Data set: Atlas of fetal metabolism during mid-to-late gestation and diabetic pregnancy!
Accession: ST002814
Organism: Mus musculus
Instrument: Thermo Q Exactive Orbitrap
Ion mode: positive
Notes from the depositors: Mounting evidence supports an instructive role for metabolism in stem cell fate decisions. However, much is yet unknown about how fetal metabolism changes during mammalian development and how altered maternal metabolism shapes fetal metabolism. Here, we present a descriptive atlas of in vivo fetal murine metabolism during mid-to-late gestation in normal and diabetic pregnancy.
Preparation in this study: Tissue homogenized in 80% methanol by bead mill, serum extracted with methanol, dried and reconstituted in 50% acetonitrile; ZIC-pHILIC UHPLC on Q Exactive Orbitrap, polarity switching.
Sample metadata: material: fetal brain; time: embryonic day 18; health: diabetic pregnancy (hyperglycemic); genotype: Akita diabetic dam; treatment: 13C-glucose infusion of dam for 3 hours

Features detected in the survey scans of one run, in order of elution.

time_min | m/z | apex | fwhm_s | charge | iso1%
10.46 | 164.920 | 2.0e4 | 17 | - | -
10.46 | 397.101 | 2.0e4 | 24 | - | -
10.46 | 206.152 | 1.9e4 | 21 | - | -
10.46 | 148.096 | 1.8e4 | 74 | - | -
10.46 | 244.023 | 1.7e4 | 17 | - | -
10.46 | 176.961 | 1.5e4 | 21 | - | -
10.46 | 224.978 | 1.5e4 | 14 | - | -
10.46 | 260.000 | 1.4e4 | 14 | - | -
10.46 | 202.997 | 1.3e4 | 14 | - | -
10.46 | 198.943 | 1.1e4 | 14 | - | -
10.52 | 104.135 | 7.1e4 | 27 | - | -
10.52 | 104.113 | 1.7e4 | 27 | - | -
10.52 | 338.029 | 9.4e3 | 14 | - | -
10.58 | 104.119 | 8.3e4 | 24 | - | -
10.58 | 104.080 | 6.3e4 | 14 | - | -
10.58 | 104.096 | 6.1e4 | 21 | - | -
10.58 | 104.136 | 4.8e4 | 31 | - | -
10.58 | 116.107 | 9.7e3 | 27 | - | -
10.58 | 284.294 | 9.1e3 | 41 | - | -
10.58 | 271.226 | 7.2e3 | 27 | - | -
10.58 | 112.076 | 6.1e3 | 14 | - | -
10.64 | 117.102 | 3.0e4 | 31 | - | -
10.64 | 528.923 | 1.4e4 | 30 | - | -
10.64 | 150.058 | 7.9e3 | 18 | - | -
10.69 | 547.970 | 1.8e5 | 27 | 1 | 27
10.69 | 506.956 | 1.3e5 | 27 | 1 | 14
10.69 | 523.970 | 1.3e5 | 27 | 1 | 19
10.69 | 212.059 | 1.1e5 | 27 | - | -
10.69 | 506.942 | 8.0e4 | 24 | - | -
10.69 | 564.996 | 4.7e4 | 27 | 1 | 25
10.69 | 265.111 | 4.5e4 | 37 | - | -
10.69 | 524.953 | 3.7e4 | 24 | - | -
10.69 | 466.012 | 3.4e4 | 27 | - | -
10.69 | 563.947 | 3.2e4 | 27 | - | -
10.69 | 528.940 | 2.9e4 | 34 | - | -
10.69 | 541.980 | 2.1e4 | 27 | - | -
10.69 | 604.919 | 1.7e4 | 24 | - | -
10.69 | 990.913 | 1.6e4 | 14 | - | -
10.69 | 508.942 | 1.5e4 | 24 | - | -
10.69 | 699.971 | 1.4e4 | 13 | - | -
